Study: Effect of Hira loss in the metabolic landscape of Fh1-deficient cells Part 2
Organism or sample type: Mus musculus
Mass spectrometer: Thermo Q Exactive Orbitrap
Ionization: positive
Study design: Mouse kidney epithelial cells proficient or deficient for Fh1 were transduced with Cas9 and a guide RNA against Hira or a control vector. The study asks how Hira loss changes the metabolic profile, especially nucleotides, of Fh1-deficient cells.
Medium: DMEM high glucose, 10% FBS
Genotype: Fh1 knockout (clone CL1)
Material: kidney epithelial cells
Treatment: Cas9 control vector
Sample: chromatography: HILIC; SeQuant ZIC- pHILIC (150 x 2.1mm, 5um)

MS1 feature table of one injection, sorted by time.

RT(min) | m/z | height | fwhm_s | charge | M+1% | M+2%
1.27 | 113.132 | 6.9e5 | 19 | - | - | -
1.27 | 438.378 | 6.8e5 | 15 | - | - | -
1.27 | 125.000 | 6.2e5 | 17 | - | - | -
1.27 | 830.538 | 5.9e5 | 7 | - | - | -
1.27 | 81.504 | 5.5e5 | 15 | - | - | -
1.27 | 784.617 | 4.9e5 | 7 | - | - | -
1.27 | 540.447 | 4.1e5 | 7 | - | - | -
1.27 | 79.840 | 1.9e5 | 9 | - | - | -
1.30 | 742.536 | 1.4e6 | 16 | - | - | -
1.30 | 816.640 | 1.2e6 | 17 | - | - | -
1.30 | 782.602 | 7.4e5 | 16 | 1 | 61 | -
1.30 | 823.638 | 6.5e5 | 17 | - | - | -
1.30 | 868.640 | 6.2e5 | 14 | 1 | 85 | -
1.30 | 700.485 | 6.2e5 | 11 | - | - | -
1.30 | 782.472 | 5.6e5 | 10 | - | - | -
1.30 | 840.608 | 5.5e5 | 11 | - | - | -
1.30 | 775.546 | 5.0e5 | 16 | - | - | -
1.30 | 825.618 | 5.0e5 | 11 | - | - | -
1.30 | 864.642 | 4.9e5 | 14 | - | - | -
1.30 | 532.384 | 4.0e5 | 6 | - | - | -
1.30 | 84.061 | 4.0e5 | 14 | - | - | -
1.30 | 688.491 | 3.7e5 | 16 | - | - | -
1.30 | 78.174 | 2.4e5 | 7 | - | - | -
1.30 | 89.841 | 2.3e5 | 10 | - | - | -
1.32 | 414.321 | 1.3e6 | 16 | - | - | -
1.32 | 417.357 | 1.1e6 | 18 | - | - | -
1.32 | 502.316 | 1.0e6 | 19 | - | - | -
1.32 | 468.389 | 9.6e5 | 16 | - | - | -
1.32 | 376.190 | 9.2e5 | 15 | - | - | -
1.32 | 330.246 | 8.9e5 | 17 | - | - | -
1.32 | 721.556 | 7.8e5 | 15 | - | - | -
1.32 | 717.525 | 7.8e5 | 21 | - | - | -
1.32 | 650.438 | 6.3e5 | 16 | - | - | -
1.32 | 779.576 | 6.1e5 | 15 | - | - | -
1.32 | 391.310 | 5.1e5 | 14 | - | - | -
1.32 | 452.394 | 5.1e5 | 11 | - | - | -
1.32 | 89.842 | 4.1e5 | 14 | - | - | -
1.32 | 806.602 | 3.7e5 | 14 | - | - | -
1.32 | 821.586 | 3.7e5 | 15 | - | - | -
1.34 | 716.435 | 1.4e6 | 14 | - | - | -
1.34 | 546.399 | 1.4e6 | 12 | 1 | 39 | -
1.34 | 738.447 | 1.2e6 | 10 | - | - | -
1.34 | 424.363 | 1.2e6 | 15 | 1 | 46 | -
1.34 | 421.259 | 9.8e5 | 13 | - | - | -
1.34 | 690.506 | 8.3e5 | 15 | - | - | -
1.34 | 512.415 | 7.3e5 | 17 | - | - | -
1.34 | 260.167 | 7.2e5 | 8 | - | - | -
1.34 | 760.462 | 6.0e5 | 15 | - | - | -
1.34 | 526.431 | 4.7e5 | 15 | - | - | -
1.34 | 78.280 | 3.5e5 | 9 | - | - | -
1.36 | 518.317 | 1.4e6 | 15 | 2 | 65 | -
1.36 | 267.171 | 1.1e6 | 14 | - | - | -
1.36 | 414.256 | 8.4e5 | 14 | - | - | -
1.36 | 419.373 | 8.2e5 | 16 | - | - | -
1.36 | 503.295 | 6.9e5 | 11 | - | - | -
1.36 | 205.086 | 6.4e5 | 18 | - | - | -
1.36 | 319.284 | 5.2e5 | 10 | - | - | -
1.36 | 227.200 | 5.1e5 | 10 | - | - | -
1.36 | 818.520 | 4.7e5 | 10 | - | - | -
1.38 | 107.049 | 1.5e6 | 14 | - | - | -
1.38 | 780.457 | 1.3e6 | 13 | 1 | 47 | -
1.38 | 363.310 | 1.0e6 | 15 | - | - | -
1.38 | 336.310 | 1.0e6 | 14 | - | - | -
1.38 | 249.206 | 8.7e5 | 10 | - | - | -
1.38 | 394.352 | 8.6e5 | 15 | - | - | -
1.38 | 243.183 | 7.1e5 | 11 | - | - | -
1.38 | 482.405 | 6.2e5 | 15 | - | - | -
1.38 | 430.279 | 6.0e5 | 11 | - | - | -
1.38 | 275.258 | 5.4e5 | 13 | - | - | -
1.38 | 264.144 | 5.2e5 | 14 | - | - | -
1.38 | 312.216 | 5.0e5 | 10 | - | - | -
1.38 | 293.174 | 4.6e5 | 6 | - | - | -
1.38 | 432.368 | 4.6e5 | 10 | - | - | -
1.38 | 601.334 | 3.7e5 | 9 | - | - | -
1.38 | 292.284 | 3.5e5 | 10 | - | - | -
1.40 | 496.304 | 1.3e6 | 14 | 2 | 50 | -
1.40 | 272.185 | 9.9e5 | 8 | - | - | -
1.40 | 277.179 | 9.5e5 | 14 | - | - | -
1.40 | 406.352 | 9.3e5 | 16 | - | - | -
1.40 | 277.128 | 8.6e5 | 9 | - | - | -
1.40 | 652.411 | 8.5e5 | 11 | - | - | -
1.40 | 250.165 | 7.7e5 | 10 | - | - | -
1.40 | 443.272 | 7.2e5 | 13 | - | - | -
1.40 | 370.259 | 7.0e5 | 9 | - | - | -
1.40 | 413.253 | 6.3e5 | 11 | - | - | -
1.40 | 437.403 | 6.1e5 | 14 | - | - | -
1.40 | 440.281 | 3.9e5 | 10 | - | - | -
1.40 | 280.175 | 3.9e5 | 6 | - | - | -
1.42 | 218.121 | 1.4e6 | 8 | - | - | -
1.42 | 255.159 | 1.4e6 | 6 | - | - | -
1.42 | 399.247 | 1.2e6 | 11 | 2 | 46 | -
1.42 | 526.292 | 1.1e6 | 11 | - | - | -
1.42 | 608.385 | 1.0e6 | 11 | - | - | -
1.42 | 474.291 | 9.4e5 | 14 | - | - | -
1.42 | 429.248 | 8.9e5 | 13 | - | - | -
1.42 | 482.324 | 7.9e5 | 11 | - | - | -
1.42 | 221.096 | 7.7e5 | 16 | - | - | -
1.42 | 446.274 | 7.1e5 | 10 | - | - | -
1.42 | 585.359 | 5.3e5 | 14 | - | - | -
1.42 | 310.222 | 4.8e5 | 9 | - | - | -
1.44 | 438.297 | 1.3e6 | 11 | - | - | -
1.44 | 480.308 | 1.3e6 | 10 | - | - | -
1.44 | 309.227 | 1.2e6 | 8 | - | - | -
1.44 | 273.184 | 1.1e6 | 15 | - | - | -
1.44 | 377.233 | 1.1e6 | 9 | - | - | -
1.44 | 544.339 | 9.7e5 | 13 | - | - | -
1.44 | 508.376 | 8.4e5 | 13 | - | - | -
1.44 | 249.185 | 6.6e5 | 11 | - | - | -
1.44 | 568.340 | 6.5e5 | 9 | - | - | -
1.44 | 131.107 | 6.5e5 | 9 | - | - | -
1.44 | 370.295 | 5.1e5 | 14 | - | - | -
1.44 | 413.323 | 4.8e5 | 19 | - | - | -
1.44 | 500.277 | 4.7e5 | 9 | - | - | -
1.44 | 249.169 | 4.5e5 | 6 | - | - | -
1.44 | 205.143 | 4.0e5 | 25 | - | - | -
1.44 | 508.339 | 3.9e5 | 6 | - | - | -
1.44 | 199.133 | 3.2e5 | 8 | - | - | -
1.44 | 350.326 | 3.1e5 | 14 | - | - | -
1.46 | 466.329 | 9.2e5 | 14 | - | - | -
1.46 | 105.033 | 9.2e5 | 9 | - | - | -
1.46 | 452.277 | 9.0e5 | 13 | - | - | -
1.46 | 118.065 | 7.6e5 | 15 | - | - | -
1.46 | 225.148 | 7.6e5 | 9 | - | - | -
1.46 | 115.075 | 7.2e5 | 9 | - | - | -
1.46 | 500.321 | 6.4e5 | 30 | - | - | -
1.46 | 550.386 | 5.8e5 | 13 | - | - | -
1.46 | 359.149 | 5.4e5 | 8 | - | - | -
1.46 | 464.313 | 5.2e5 | 8 | - | - | -
1.46 | 158.154 | 4.4e5 | 6 | - | - | -
1.46 | 227.164 | 3.6e5 | 5 | - | - | -
1.46 | 105.070 | 3.2e5 | 19 | - | - | -
1.48 | 468.308 | 1.2e6 | 8 | - | - | -
1.48 | 371.326 | 1.0e6 | 8 | - | - | -
1.48 | 149.060 | 1.0e6 | 11 | - | - | -
1.48 | 343.169 | 9.8e5 | 16 | - | - | -
1.48 | 208.154 | 9.7e5 | 5 | - | - | -
1.48 | 480.345 | 9.5e5 | 11 | - | - | -
1.48 | 153.091 | 8.2e5 | 7 | - | - | -
1.48 | 440.313 | 6.7e5 | 11 | - | - | -
1.48 | 546.355 | 6.6e5 | 11 | - | - | -
1.48 | 187.096 | 6.4e5 | 5 | - | - | -
1.48 | 274.164 | 6.4e5 | 9 | - | - | -
1.48 | 171.101 | 6.2e5 | 7 | - | - | -
1.48 | 167.107 | 6.1e5 | 10 | - | - | -
1.48 | 226.180 | 6.0e5 | 5 | - | - | -
1.48 | 221.138 | 5.7e5 | 9 | - | - | -
1.48 | 211.133 | 5.2e5 | 5 | - | - | -
1.48 | 213.112 | 4.3e5 | 6 | - | - | -
1.48 | 169.122 | 3.9e5 | 5 | - | - | -
1.48 | 107.085 | 3.8e5 | 6 | - | - | -
1.48 | 227.128 | 3.4e5 | 10 | - | - | -
1.50 | 183.101 | 1.1e6 | 6 | - | - | -
1.50 | 145.133 | 1.1e6 | 4 | - | - | -
1.50 | 196.154 | 1.0e6 | 5 | - | - | -
1.50 | 290.159 | 9.6e5 | 5 | - | - | -
1.50 | 245.186 | 8.4e5 | 5 | - | - | -
1.50 | 237.169 | 7.5e5 | 5 | - | - | -
1.50 | 175.133 | 7.5e5 | 6 | - | - | -
1.50 | 133.086 | 6.6e5 | 9 | - | - | -
1.50 | 185.117 | 5.5e5 | 8 | - | - | -
1.50 | 135.101 | 5.2e5 | 31 | - | - | -
1.50 | 272.258 | 5.0e5 | 6 | - | - | -
1.50 | 109.101 | 5.0e5 | 9 | - | - | -
1.50 | 180.102 | 4.2e5 | 11 | - | - | -
1.50 | 169.086 | 3.6e5 | 8 | - | - | -
1.50 | 155.106 | 3.3e5 | 11 | - | - | -
1.50 | 276.144 | 3.2e5 | 6 | - | - | -
1.53 | 231.170 | 1.4e6 | 4 | - | - | -
1.53 | 358.207 | 1.3e6 | 6 | - | - | -
1.53 | 402.233 | 1.2e6 | 5 | - | - | -
1.53 | 446.259 | 6.9e5 | 4 | - | - | -
1.53 | 372.186 | 6.6e5 | 4 | - | - | -
1.53 | 318.300 | 4.7e5 | 19 | - | - | -
1.53 | 297.154 | 4.5e5 | 6 | - | - | -
1.53 | 348.310 | 4.4e5 | 14 | - | - | -
1.53 | 188.128 | 3.7e5 | 8 | - | - | -
1.53 | 313.176 | 3.1e5 | 10 | - | - | -
1.53 | 149.117 | 2.8e5 | 49 | - | - | -
1.55 | 146.117 | 1.2e6 | 9 | - | - | -
1.55 | 116.053 | 7.9e5 | 5 | - | - | -
1.55 | 260.160 | 7.3e5 | 5 | - | - | -
1.55 | 204.123 | 4.9e5 | 8 | - | - | -
1.55 | 170.117 | 4.3e5 | 8 | - | - | -
1.55 | 410.184 | 3.4e5 | 6 | - | - | -
1.55 | 132.102 | 2.3e5 | 23 | - | - | -
1.57 | 189.123 | 1.0e6 | 8 | - | - | -
1.57 | 246.170 | 7.5e5 | 14 | - | - | -
1.57 | 810.133 | 3.8e5 | 6 | - | - | -
1.57 | 196.097 | 2.0e5 | 14 | - | - | -
1.59 | 210.079 | 1.4e6 | 10 | - | - | -
1.59 | 160.043 | 1.2e6 | 8 | - | - | -
1.59 | 345.185 | 8.5e5 | 24 | - | - | -
1.59 | 419.240 | 7.4e5 | 28 | 1 | 37 | -
1.59 | 215.139 | 5.4e5 | 9 | - | - | -
1.59 | 212.084 | 4.6e5 | 6 | - | - | -
1.59 | 184.091 | 4.4e5 | 8 | - | - | -
1.59 | 109.059 | 3.5e5 | 9 | - | - | -
1.59 | 156.138 | 3.5e5 | 13 | - | - | -
1.59 | 246.133 | 3.1e5 | 8 | - | - | -
1.59 | 186.112 | 2.1e5 | 11 | - | - | -
